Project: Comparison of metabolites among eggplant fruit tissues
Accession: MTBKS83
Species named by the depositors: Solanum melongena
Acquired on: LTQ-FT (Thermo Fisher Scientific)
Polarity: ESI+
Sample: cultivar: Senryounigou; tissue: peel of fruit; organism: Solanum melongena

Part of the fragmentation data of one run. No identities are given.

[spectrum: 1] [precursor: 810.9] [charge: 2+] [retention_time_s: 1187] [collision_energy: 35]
mass/charge | Intensity
1221.7 | 10
1165.5 | 14
1164.5 | 20
1065.6 | 10
788.1 | 14
737.6 | 18
736.6 | 100
681.1 | 10
680.1 | 61
666.1 | 17

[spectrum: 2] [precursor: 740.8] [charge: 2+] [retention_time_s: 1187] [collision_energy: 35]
mass/charge | Intensity
1189.4 | 4
1188.4 | 20
1026.3 | 6
724.7 | 100
722.9 | 4
644.3 | 15
643.7 | 42
497.7 | 12
416.9 | 14
293.2 | 5

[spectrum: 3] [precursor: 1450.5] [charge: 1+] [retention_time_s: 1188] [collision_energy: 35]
mass/charge | Intensity
1419.5 | 59
1418.3 | 100
1417.3 | 7
1416.2 | 7
1374.3 | 5
1257.3 | 8
1256.2 | 13
965.4 | 11
964.3 | 25
802.4 | 7

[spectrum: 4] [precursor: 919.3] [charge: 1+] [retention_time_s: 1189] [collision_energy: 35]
mass/charge | Intensity
758.2 | 22
757.1 | 71
611.1 | 4
466.2 | 3
465.2 | 23
304.3 | 12
303.1 | 100

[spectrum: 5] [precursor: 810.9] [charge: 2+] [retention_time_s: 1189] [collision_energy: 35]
mass/charge | Intensity
1221.7 | 9
1165.6 | 12
1164.6 | 17
788.2 | 16
737.5 | 18
736.7 | 100
722.7 | 19
681.1 | 10
680.1 | 56
665.9 | 13

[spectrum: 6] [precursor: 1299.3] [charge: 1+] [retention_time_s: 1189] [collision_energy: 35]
mass/charge | Intensity
1138.1 | 13
1137.0 | 28
846.0 | 3
845.0 | 16
684.2 | 21
683.2 | 100
655.2 | 12
637.2 | 3
609.2 | 4
431.3 | 4

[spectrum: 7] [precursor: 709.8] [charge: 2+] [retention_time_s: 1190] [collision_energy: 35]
mass/charge | Intensity
964.2 | 73
803.3 | 33
802.3 | 73
695.6 | 50
629.2 | 73
628.4 | 98
615.0 | 90
516.0 | 51
401.9 | 100
293.1 | 35

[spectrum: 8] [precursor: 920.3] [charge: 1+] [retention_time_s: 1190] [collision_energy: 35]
mass/charge | Intensity
759.2 | 5
758.2 | 26
757.1 | 82
611.1 | 3
466.1 | 3
465.2 | 27
304.2 | 15
303.1 | 100

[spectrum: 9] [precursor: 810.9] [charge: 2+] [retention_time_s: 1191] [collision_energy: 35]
mass/charge | Intensity
1165.6 | 13
1164.6 | 28
1065.6 | 15
788.6 | 13
737.1 | 65
736.5 | 100
722.7 | 25
681.1 | 16
680.2 | 86
665.9 | 17

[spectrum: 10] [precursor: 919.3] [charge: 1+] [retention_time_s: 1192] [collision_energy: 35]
mass/charge | Intensity
758.2 | 23
757.1 | 88
466.1 | 5
465.1 | 25
447.1 | 2
304.1 | 16
303.1 | 100

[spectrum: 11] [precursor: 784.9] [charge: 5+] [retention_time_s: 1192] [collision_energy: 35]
mass/charge | Intensity
960.1 | 19
954.6 | 19
953.4 | 100
952.7 | 40
949.7 | 21
948.9 | 81
948.1 | 18
945.3 | 28
938.8 | 26
769.0 | 21

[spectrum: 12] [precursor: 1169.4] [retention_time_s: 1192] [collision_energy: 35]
mass/charge | Intensity
1145.9 | 4
1138.2 | 49
1137.2 | 100
1129.8 | 4
1088.4 | 4
1087.5 | 8
1072.5 | 7
1006.9 | 5
976.1 | 4
683.2 | 5

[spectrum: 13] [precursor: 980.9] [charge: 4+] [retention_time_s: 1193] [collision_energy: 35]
mass/charge | Intensity
1270.8 | 80
1264.8 | 48
1262.6 | 53
1246.8 | 54
1237.4 | 48
1220.0 | 56
1176.5 | 100
952.6 | 48
951.7 | 67
945.3 | 47

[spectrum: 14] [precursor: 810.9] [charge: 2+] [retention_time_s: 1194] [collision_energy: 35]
mass/charge | Intensity
1164.6 | 21
793.4 | 10
788.0 | 13
737.6 | 21
736.6 | 100
722.7 | 15
681.0 | 12
680.1 | 61
666.6 | 10
665.9 | 13

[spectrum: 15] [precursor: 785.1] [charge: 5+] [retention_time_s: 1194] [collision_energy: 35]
mass/charge | Intensity
959.9 | 23
959.3 | 20
955.2 | 19
953.9 | 34
953.0 | 100
948.9 | 41
948.0 | 20
946.5 | 18
944.3 | 19
935.8 | 17

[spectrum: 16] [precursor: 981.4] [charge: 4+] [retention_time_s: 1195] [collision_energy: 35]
mass/charge | Intensity
1271.0 | 78
1270.1 | 71
1264.2 | 89
1246.7 | 96
1221.8 | 50
1176.6 | 100
966.2 | 65
961.6 | 87
952.6 | 95
951.7 | 81

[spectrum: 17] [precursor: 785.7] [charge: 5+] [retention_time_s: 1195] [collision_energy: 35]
mass/charge | Intensity
959.8 | 28
954.0 | 16
953.0 | 100
949.2 | 42
948.3 | 13
945.1 | 13
941.7 | 11
938.7 | 13
925.2 | 15
769.0 | 14

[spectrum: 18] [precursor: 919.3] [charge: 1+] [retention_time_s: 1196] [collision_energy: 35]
mass/charge | Intensity
900.8 | 2
837.1 | 2
758.2 | 32
757.1 | 87
739.9 | 2
595.1 | 2
466.3 | 5
465.1 | 18
304.2 | 11
303.1 | 100

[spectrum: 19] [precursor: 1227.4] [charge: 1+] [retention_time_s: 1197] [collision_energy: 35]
mass/charge | Intensity
1196.3 | 37
1195.2 | 100
1152.2 | 5
1151.2 | 14
741.2 | 3

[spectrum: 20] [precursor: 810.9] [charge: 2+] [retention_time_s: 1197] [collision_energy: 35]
mass/charge | Intensity
1221.7 | 11
1165.6 | 11
1164.6 | 20
788.2 | 17
737.6 | 18
736.6 | 100
723.1 | 10
681.1 | 10
680.1 | 68
666.1 | 20

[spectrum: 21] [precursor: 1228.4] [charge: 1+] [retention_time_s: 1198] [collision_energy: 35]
mass/charge | Intensity
1197.3 | 14
1196.2 | 52
1195.2 | 100
1183.2 | 4
1153.3 | 8
1152.2 | 12
1151.2 | 25
741.2 | 2

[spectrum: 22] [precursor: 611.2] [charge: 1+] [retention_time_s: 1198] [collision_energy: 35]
mass/charge | Intensity
577.3 | 15
465.0 | 21
449.3 | 18
448.3 | 73
436.1 | 10
398.3 | 19
397.3 | 72
365.2 | 11
303.1 | 100
195.1 | 10

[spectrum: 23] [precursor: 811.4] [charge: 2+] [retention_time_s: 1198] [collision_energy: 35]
mass/charge | Intensity
1165.5 | 13
1164.5 | 19
1065.6 | 9
788.2 | 14
737.6 | 23
736.7 | 100
722.7 | 15
681.1 | 16
680.2 | 63
666.2 | 16

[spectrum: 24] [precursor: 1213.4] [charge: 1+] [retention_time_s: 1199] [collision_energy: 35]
mass/charge | Intensity
1180.7 | 2
1170.2 | 19
1169.2 | 41
1152.4 | 48
1151.2 | 100
697.3 | 4

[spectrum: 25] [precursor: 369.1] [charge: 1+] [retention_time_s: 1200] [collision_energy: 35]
mass/charge | Intensity
177.1 | 100
145.1 | 4

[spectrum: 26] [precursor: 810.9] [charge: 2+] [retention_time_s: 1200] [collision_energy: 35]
mass/charge | Intensity
1165.7 | 9
1164.6 | 17
1065.6 | 11
788.1 | 17
737.6 | 19
736.7 | 100
722.7 | 16
680.6 | 32
679.9 | 35
666.1 | 20

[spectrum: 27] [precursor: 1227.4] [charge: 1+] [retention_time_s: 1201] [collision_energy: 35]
mass/charge | Intensity
1196.3 | 41
1195.2 | 100
1184.4 | 6
1183.3 | 10
1182.7 | 5
1152.5 | 26
1151.9 | 5
1151.2 | 95
1033.1 | 4
697.4 | 4

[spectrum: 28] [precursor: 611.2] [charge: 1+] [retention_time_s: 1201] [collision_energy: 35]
mass/charge | Intensity
577.3 | 24
465.1 | 18
449.3 | 25
448.3 | 100
436.3 | 15
398.4 | 25
397.3 | 90
365.4 | 11
303.1 | 69
195.2 | 17

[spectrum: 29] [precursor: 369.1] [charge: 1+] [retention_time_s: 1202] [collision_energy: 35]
mass/charge | Intensity
178.1 | 4
177.1 | 100
145.1 | 6

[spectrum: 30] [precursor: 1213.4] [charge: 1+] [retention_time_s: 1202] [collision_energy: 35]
mass/charge | Intensity
1170.3 | 21
1169.2 | 43
1152.2 | 46
1151.2 | 100
989.1 | 3
697.2 | 3

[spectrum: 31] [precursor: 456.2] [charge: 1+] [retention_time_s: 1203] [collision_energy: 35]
mass/charge | Intensity
438.0 | 16
318.2 | 35
301.1 | 3
300.1 | 100
282.1 | 13
174.1 | 17
156.0 | 13

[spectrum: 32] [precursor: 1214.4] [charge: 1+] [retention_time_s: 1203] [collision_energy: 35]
mass/charge | Intensity
1171.3 | 6
1170.2 | 21
1169.2 | 48
1153.3 | 16
1152.3 | 55
1151.3 | 100
989.2 | 2
697.2 | 5

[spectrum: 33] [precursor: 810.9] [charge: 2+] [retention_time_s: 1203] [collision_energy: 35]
mass/charge | Intensity
1165.6 | 11
1164.6 | 19
788.2 | 19
737.6 | 23
736.6 | 100
722.7 | 22
681.0 | 14
680.1 | 53
666.7 | 11
665.9 | 12

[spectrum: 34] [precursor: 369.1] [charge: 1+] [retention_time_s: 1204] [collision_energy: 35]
mass/charge | Intensity
178.2 | 3
177.1 | 100
145.1 | 5

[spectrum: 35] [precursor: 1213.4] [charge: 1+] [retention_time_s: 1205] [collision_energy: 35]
mass/charge | Intensity
1170.2 | 21
1169.2 | 39
1152.3 | 42
1151.3 | 100
1150.7 | 4
989.3 | 5
697.2 | 6

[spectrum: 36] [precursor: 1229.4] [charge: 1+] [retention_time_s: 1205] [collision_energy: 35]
mass/charge | Intensity
1198.3 | 3
1197.1 | 8
1196.3 | 5
1195.3 | 10
1186.1 | 3
1185.2 | 12
1154.3 | 46
1153.3 | 100
1151.1 | 4
991.2 | 4

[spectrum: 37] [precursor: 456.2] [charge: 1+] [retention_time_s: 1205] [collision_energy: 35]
mass/charge | Intensity
438.1 | 15
318.2 | 38
301.2 | 5
300.1 | 100
282.1 | 14
174.2 | 20
156.1 | 14

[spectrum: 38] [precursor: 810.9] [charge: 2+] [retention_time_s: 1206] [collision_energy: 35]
mass/charge | Intensity
1165.6 | 16
1164.6 | 29
1065.5 | 17
788.1 | 21
737.1 | 100
736.4 | 86
722.5 | 17
681.0 | 17
680.1 | 83
666.0 | 19

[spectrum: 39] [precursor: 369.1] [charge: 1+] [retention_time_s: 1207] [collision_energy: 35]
mass/charge | Intensity
177.2 | 100
145.2 | 4

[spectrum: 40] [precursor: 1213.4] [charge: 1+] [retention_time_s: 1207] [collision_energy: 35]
mass/charge | Intensity
1170.3 | 14
1169.2 | 40
1152.3 | 49
1151.2 | 100
989.3 | 4
697.2 | 4

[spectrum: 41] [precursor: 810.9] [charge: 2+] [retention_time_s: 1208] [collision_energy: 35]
mass/charge | Intensity
1165.6 | 11
1164.6 | 19
788.6 | 12
787.9 | 11
737.5 | 19
736.6 | 100
722.7 | 16
680.6 | 34
679.9 | 33
666.2 | 22

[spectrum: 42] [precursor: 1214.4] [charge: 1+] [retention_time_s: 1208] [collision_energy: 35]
mass/charge | Intensity
1171.4 | 8
1170.3 | 20
1169.2 | 52
1153.4 | 17
1152.2 | 52
1151.2 | 100
989.3 | 3
759.4 | 2
697.2 | 4

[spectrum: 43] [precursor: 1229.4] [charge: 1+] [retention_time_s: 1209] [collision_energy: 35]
mass/charge | Intensity
1203.8 | 4
1198.4 | 5
1197.3 | 13
1196.1 | 26
1195.2 | 52
1185.1 | 16
1154.3 | 40
1153.2 | 100
991.3 | 5
844.1 | 4

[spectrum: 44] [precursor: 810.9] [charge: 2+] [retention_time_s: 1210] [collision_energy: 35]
mass/charge | Intensity
1165.6 | 19
1164.6 | 32
788.7 | 19
737.1 | 100
736.4 | 86
723.1 | 19
681.1 | 20
680.5 | 46
679.8 | 62
666.1 | 25

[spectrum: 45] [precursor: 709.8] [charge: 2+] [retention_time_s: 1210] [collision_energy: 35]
mass/charge | Intensity
695.8 | 100
687.9 | 26
629.4 | 26
628.6 | 32
615.5 | 88
614.7 | 85
606.6 | 16
468.9 | 13
401.8 | 11
387.9 | 40

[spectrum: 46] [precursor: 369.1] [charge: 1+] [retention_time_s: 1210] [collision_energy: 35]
mass/charge | Intensity
178.2 | 4
177.1 | 100
145.2 | 5

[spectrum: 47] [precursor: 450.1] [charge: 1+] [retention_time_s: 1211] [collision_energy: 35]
mass/charge | Intensity
433.2 | 3
432.2 | 19
269.2 | 11
268.1 | 100
251.1 | 3
250.1 | 35

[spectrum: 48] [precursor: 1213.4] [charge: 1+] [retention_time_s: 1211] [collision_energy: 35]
mass/charge | Intensity
1180.4 | 6
1179.3 | 5
1170.2 | 12
1169.2 | 40
1152.3 | 53
1151.2 | 100
1131.7 | 5
971.7 | 6
759.4 | 5
758.5 | 7

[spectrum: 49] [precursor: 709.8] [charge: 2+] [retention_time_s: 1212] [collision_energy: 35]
mass/charge | Intensity
696.3 | 16
695.7 | 39
688.0 | 16
629.4 | 10
628.6 | 17
615.8 | 8
615.0 | 100
606.9 | 11
468.6 | 8
387.9 | 22

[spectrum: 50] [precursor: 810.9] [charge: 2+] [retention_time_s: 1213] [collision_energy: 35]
mass/charge | Intensity
1165.6 | 19
1164.6 | 32
788.2 | 25
737.1 | 100
736.4 | 86
723.1 | 20
722.4 | 14
680.5 | 44
679.8 | 54
666.2 | 30

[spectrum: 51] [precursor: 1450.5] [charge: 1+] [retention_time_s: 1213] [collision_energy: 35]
mass/charge | Intensity
1419.5 | 12
1418.4 | 22
1417.7 | 4
1407.4 | 13
1406.4 | 25
1375.4 | 21
1374.4 | 100
964.3 | 4

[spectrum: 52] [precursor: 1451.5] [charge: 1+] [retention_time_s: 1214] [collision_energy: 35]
mass/charge | Intensity
1420.4 | 4
1419.4 | 14
1418.4 | 20
1408.5 | 4
1407.3 | 19
1406.3 | 37
1376.4 | 9
1375.3 | 58
1374.3 | 100
964.2 | 4

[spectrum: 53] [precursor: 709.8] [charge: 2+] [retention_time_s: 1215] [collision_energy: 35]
mass/charge | Intensity
964.3 | 7
696.4 | 28
695.7 | 66
687.9 | 26
628.9 | 29
615.5 | 51
614.8 | 100
607.0 | 13
468.8 | 20
387.9 | 24

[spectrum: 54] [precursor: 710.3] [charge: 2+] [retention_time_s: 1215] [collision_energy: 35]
mass/charge | Intensity
802.2 | 4
696.4 | 21
695.7 | 55
687.9 | 15
628.8 | 23
615.8 | 21
614.9 | 100
607.0 | 10
468.9 | 10
387.9 | 22

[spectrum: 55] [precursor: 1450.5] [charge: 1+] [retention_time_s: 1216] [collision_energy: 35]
mass/charge | Intensity
1419.3 | 13
1418.3 | 23
1416.3 | 3
1407.4 | 17
1406.3 | 27
1405.5 | 2
1375.4 | 26
1374.3 | 100
1372.4 | 2
964.3 | 3

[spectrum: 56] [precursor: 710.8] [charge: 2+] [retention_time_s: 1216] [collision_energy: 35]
mass/charge | Intensity
696.4 | 56
695.6 | 100
687.9 | 20
629.4 | 12
628.6 | 20
615.4 | 62
614.7 | 66
606.9 | 9
468.8 | 8
387.7 | 16

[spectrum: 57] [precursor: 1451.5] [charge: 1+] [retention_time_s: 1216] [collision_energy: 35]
mass/charge | Intensity
1420.4 | 5
1419.3 | 12
1418.4 | 19
1408.3 | 5
1407.3 | 16
1406.3 | 28
1405.5 | 4
1376.5 | 9
1375.4 | 58
1374.3 | 100

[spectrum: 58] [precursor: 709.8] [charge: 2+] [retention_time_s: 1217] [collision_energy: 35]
mass/charge | Intensity
696.4 | 19
695.7 | 39
694.9 | 12
687.9 | 13
629.3 | 10
628.6 | 13
615.9 | 10
614.9 | 100
468.9 | 7
388.0 | 20

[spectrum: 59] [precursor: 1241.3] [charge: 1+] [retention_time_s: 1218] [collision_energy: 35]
mass/charge | Intensity
1080.2 | 19
1079.1 | 45
788.2 | 7
787.1 | 35
626.3 | 25
625.2 | 100
607.2 | 4
579.2 | 11
387.2 | 3
359.3 | 2

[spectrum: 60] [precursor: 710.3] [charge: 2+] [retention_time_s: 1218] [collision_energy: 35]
mass/charge | Intensity
695.9 | 100
695.0 | 27
688.0 | 11
629.4 | 13
628.5 | 18
615.4 | 66
614.6 | 74
468.8 | 8
401.6 | 9
387.9 | 23

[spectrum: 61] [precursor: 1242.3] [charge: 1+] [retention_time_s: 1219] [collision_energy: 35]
mass/charge | Intensity
1081.2 | 7
1080.1 | 25
1079.1 | 53
789.1 | 4
788.2 | 10
787.1 | 41
627.2 | 9
626.2 | 27
625.2 | 100
579.2 | 10

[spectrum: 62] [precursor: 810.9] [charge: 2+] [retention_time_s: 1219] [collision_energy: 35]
mass/charge | Intensity
1165.5 | 11
1164.6 | 19
788.3 | 25
737.6 | 22
736.6 | 100
722.6 | 18
681.1 | 12
680.1 | 65
666.6 | 11
665.8 | 12

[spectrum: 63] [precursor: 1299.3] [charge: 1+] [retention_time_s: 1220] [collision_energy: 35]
mass/charge | Intensity
1138.2 | 9
1137.1 | 26
846.2 | 5
845.1 | 20
684.3 | 14
683.2 | 100
656.3 | 4
655.3 | 12
431.2 | 3
387.2 | 4

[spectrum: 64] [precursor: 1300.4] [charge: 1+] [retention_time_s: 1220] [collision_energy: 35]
mass/charge | Intensity
1138.1 | 15
1137.1 | 30
846.1 | 5
845.0 | 17
684.2 | 24
683.1 | 100
656.3 | 3
655.2 | 13
431.1 | 6
387.2 | 3

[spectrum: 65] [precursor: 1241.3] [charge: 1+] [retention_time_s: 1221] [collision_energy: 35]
mass/charge | Intensity
1080.2 | 19
1079.1 | 44
788.2 | 4
787.2 | 28
786.5 | 8
626.3 | 25
625.2 | 100
579.2 | 11
415.3 | 5
359.2 | 3

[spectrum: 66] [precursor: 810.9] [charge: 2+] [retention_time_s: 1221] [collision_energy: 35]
mass/charge | Intensity
1165.7 | 14
1164.7 | 24
1065.6 | 14
793.7 | 14
737.6 | 28
736.6 | 100
722.6 | 15
681.0 | 22
680.1 | 64
665.9 | 14

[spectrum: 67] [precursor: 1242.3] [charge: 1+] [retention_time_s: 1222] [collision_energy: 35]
mass/charge | Intensity
1081.1 | 9
1080.2 | 27
1079.1 | 53
788.1 | 10
787.2 | 33
786.4 | 6
627.3 | 8
626.2 | 29
625.2 | 100
579.2 | 8

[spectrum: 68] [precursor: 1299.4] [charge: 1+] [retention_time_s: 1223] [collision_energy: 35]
mass/charge | Intensity
1138.1 | 7
1137.1 | 33
846.2 | 4
845.0 | 15
684.1 | 16
683.2 | 100
655.1 | 14
637.1 | 4
609.3 | 2
431.1 | 5

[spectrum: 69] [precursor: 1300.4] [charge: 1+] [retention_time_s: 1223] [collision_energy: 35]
mass/charge | Intensity
1138.1 | 14
1137.0 | 29
846.1 | 4
845.0 | 14
684.2 | 24
683.1 | 100
656.3 | 3
655.2 | 12
637.2 | 3
431.2 | 5

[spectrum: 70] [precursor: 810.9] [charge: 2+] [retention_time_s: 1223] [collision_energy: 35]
mass/charge | Intensity
1164.6 | 21
793.4 | 14
788.6 | 12
787.9 | 11
737.6 | 26
736.7 | 100
722.7 | 20
681.2 | 17
680.1 | 78
666.1 | 18

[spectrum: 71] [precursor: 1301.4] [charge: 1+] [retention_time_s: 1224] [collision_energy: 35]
mass/charge | Intensity
1138.1 | 16
1137.1 | 34
846.1 | 6
845.1 | 18
685.2 | 7
684.2 | 33
683.1 | 100
656.2 | 4
655.2 | 12
431.1 | 5

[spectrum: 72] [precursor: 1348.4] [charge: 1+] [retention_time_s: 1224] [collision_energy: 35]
mass/charge | Intensity
1300.4 | 3
1299.0 | 100
1137.1 | 16
845.1 | 6
683.2 | 9

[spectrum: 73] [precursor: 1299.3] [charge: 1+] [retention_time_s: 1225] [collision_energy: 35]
mass/charge | Intensity
1138.2 | 9
1137.1 | 32
846.2 | 3
845.1 | 16
684.3 | 15
683.1 | 100
655.2 | 12
637.2 | 4
431.2 | 5
387.1 | 3

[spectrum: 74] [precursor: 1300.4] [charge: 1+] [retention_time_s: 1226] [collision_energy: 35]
mass/charge | Intensity
1138.1 | 14
1137.1 | 32
846.1 | 5
845.0 | 16
684.1 | 26
683.1 | 100
655.2 | 14
637.2 | 3
623.1 | 3
431.1 | 5

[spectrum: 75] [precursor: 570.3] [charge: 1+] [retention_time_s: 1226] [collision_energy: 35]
mass/charge | Intensity
554.3 | 13
553.4 | 67
552.4 | 61
488.9 | 12
488.2 | 14
473.4 | 23
332.3 | 21
331.2 | 12
318.2 | 26
222.2 | 100

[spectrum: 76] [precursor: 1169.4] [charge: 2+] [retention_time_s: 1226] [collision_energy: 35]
mass/charge | Intensity
1138.2 | 32
1137.2 | 100
1087.0 | 3
1072.7 | 3
1072.0 | 13
1071.2 | 4
926.9 | 2
925.8 | 5
845.0 | 4
617.8 | 3

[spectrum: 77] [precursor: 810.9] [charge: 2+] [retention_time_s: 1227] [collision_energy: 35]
mass/charge | Intensity
1165.7 | 9
1164.7 | 22
788.7 | 9
787.9 | 9
737.6 | 24
736.6 | 100
722.7 | 24
681.1 | 10
680.1 | 60
666.1 | 20

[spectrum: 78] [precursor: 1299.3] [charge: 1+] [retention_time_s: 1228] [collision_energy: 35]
mass/charge | Intensity
1138.1 | 12
1137.0 | 30
846.2 | 4
845.0 | 23
684.2 | 19
683.1 | 100
655.2 | 12
637.1 | 3
431.2 | 6
387.1 | 3

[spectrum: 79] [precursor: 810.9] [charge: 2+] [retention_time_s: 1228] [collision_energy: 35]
mass/charge | Intensity
1221.7 | 14
1165.6 | 22
1164.6 | 33
788.5 | 14
737.1 | 75
736.4 | 100
722.7 | 28
681.1 | 16
680.1 | 98
666.1 | 30

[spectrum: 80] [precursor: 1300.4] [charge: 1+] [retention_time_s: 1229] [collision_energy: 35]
mass/charge | Intensity
1138.1 | 16
1137.2 | 31
1136.5 | 5
846.2 | 4
845.1 | 13
685.2 | 5
684.1 | 26
683.2 | 100
655.2 | 12
637.3 | 4

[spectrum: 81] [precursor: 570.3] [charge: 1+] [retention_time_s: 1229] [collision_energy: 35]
mass/charge | Intensity
554.3 | 24
553.3 | 76
552.4 | 71
551.6 | 19
541.4 | 61
488.4 | 20
473.3 | 28
471.4 | 19
318.3 | 35
222.1 | 100

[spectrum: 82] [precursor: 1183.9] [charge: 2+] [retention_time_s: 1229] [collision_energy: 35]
mass/charge | Intensity
1152.7 | 4
1147.0 | 23
1146.0 | 100
1087.9 | 4
1087.1 | 5
1065.4 | 8
1064.8 | 12
984.1 | 3
942.0 | 2
919.1 | 4

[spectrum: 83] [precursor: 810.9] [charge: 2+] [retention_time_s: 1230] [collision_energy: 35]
mass/charge | Intensity
1165.6 | 18
1164.6 | 28
1065.6 | 17
793.3 | 18
788.0 | 20
737.1 | 100
736.4 | 91
722.6 | 26
680.1 | 99
666.1 | 31

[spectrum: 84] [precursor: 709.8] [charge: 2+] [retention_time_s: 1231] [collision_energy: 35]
mass/charge | Intensity
695.9 | 100
695.1 | 21
687.9 | 19
628.9 | 26
615.4 | 69
614.6 | 80
607.5 | 6
606.7 | 12
468.9 | 16
387.9 | 25

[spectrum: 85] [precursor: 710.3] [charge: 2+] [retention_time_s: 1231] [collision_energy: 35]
mass/charge | Intensity
696.9 | 9
695.9 | 99
695.2 | 14
687.9 | 13
629.2 | 9
628.6 | 10
615.9 | 16
615.0 | 100
468.9 | 11
387.9 | 16

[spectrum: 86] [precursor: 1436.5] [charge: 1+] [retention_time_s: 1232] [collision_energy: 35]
mass/charge | Intensity
1393.4 | 18
1392.4 | 20
1375.4 | 46
1374.3 | 100
1193.4 | 2
920.3 | 2

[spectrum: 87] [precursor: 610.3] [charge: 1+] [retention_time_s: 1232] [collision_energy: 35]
mass/charge | Intensity
577.3 | 23
449.3 | 25
448.2 | 100
436.2 | 10
398.4 | 23
397.4 | 94
368.3 | 13
365.2 | 15
236.1 | 10
195.1 | 16

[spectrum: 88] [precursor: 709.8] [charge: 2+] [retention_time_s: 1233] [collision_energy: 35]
mass/charge | Intensity
696.3 | 28
695.7 | 76
687.8 | 15
629.4 | 12
628.6 | 16
615.8 | 10
615.0 | 100
606.9 | 9
468.6 | 12
387.9 | 21

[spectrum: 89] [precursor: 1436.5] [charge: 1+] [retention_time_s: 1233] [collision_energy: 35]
mass/charge | Intensity
1393.4 | 16
1392.5 | 28
1391.9 | 2
1375.4 | 48
1374.4 | 100
1372.3 | 2
920.3 | 2

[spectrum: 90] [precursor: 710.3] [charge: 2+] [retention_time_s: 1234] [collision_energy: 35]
mass/charge | Intensity
696.4 | 33
695.8 | 92
694.9 | 6
687.8 | 13
628.8 | 18
615.9 | 18
614.9 | 100
607.0 | 10
468.8 | 15
387.9 | 23

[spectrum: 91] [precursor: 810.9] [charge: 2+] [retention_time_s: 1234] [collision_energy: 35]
mass/charge | Intensity
1165.6 | 20
1164.6 | 29
788.1 | 18
737.7 | 36
736.9 | 68
736.3 | 100
722.7 | 29
680.1 | 79
666.7 | 19
665.9 | 28

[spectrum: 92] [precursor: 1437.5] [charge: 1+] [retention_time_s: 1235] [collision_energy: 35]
mass/charge | Intensity
1394.4 | 6
1393.4 | 20
1392.3 | 32
1376.5 | 14
1375.4 | 68
1374.4 | 100
1373.8 | 12

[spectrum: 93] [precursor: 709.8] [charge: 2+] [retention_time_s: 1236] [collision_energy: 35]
mass/charge | Intensity
695.9 | 80
694.7 | 8
688.5 | 5
687.6 | 13
628.8 | 21
615.0 | 100
614.1 | 9
606.6 | 4
468.8 | 13
387.9 | 18

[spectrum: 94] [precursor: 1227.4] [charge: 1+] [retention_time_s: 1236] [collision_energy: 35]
mass/charge | Intensity
1195.1 | 5
1184.2 | 16
1183.2 | 33
1152.3 | 49
1151.3 | 100
989.3 | 2
697.2 | 4

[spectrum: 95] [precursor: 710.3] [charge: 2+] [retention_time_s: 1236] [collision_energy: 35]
mass/charge | Intensity
696.4 | 35
695.8 | 83
694.8 | 16
687.9 | 17
629.4 | 10
628.6 | 9
615.8 | 12
615.0 | 100
606.9 | 12
387.9 | 16

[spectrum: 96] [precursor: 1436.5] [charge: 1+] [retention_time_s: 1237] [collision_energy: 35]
mass/charge | Intensity
1393.4 | 20
1392.3 | 28
1390.2 | 3
1375.4 | 44
1374.4 | 100
1373.6 | 19
1372.4 | 9
1212.4 | 2
1141.3 | 3

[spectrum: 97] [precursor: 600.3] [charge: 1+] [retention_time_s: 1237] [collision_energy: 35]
mass/charge | Intensity
504.3 | 25
503.3 | 100

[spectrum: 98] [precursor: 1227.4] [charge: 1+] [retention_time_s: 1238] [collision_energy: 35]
mass/charge | Intensity
1196.2 | 3
1195.2 | 5
1184.2 | 17
1183.2 | 39
1152.2 | 46
1151.3 | 100
697.3 | 4

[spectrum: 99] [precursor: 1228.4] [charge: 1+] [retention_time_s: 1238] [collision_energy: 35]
mass/charge | Intensity
1196.1 | 4
1195.1 | 5
1185.2 | 6
1184.2 | 20
1183.2 | 41
1153.2 | 16
1152.3 | 47
1151.2 | 100
697.2 | 4

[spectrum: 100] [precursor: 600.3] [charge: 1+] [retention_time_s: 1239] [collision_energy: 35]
mass/charge | Intensity
504.4 | 24
503.3 | 100
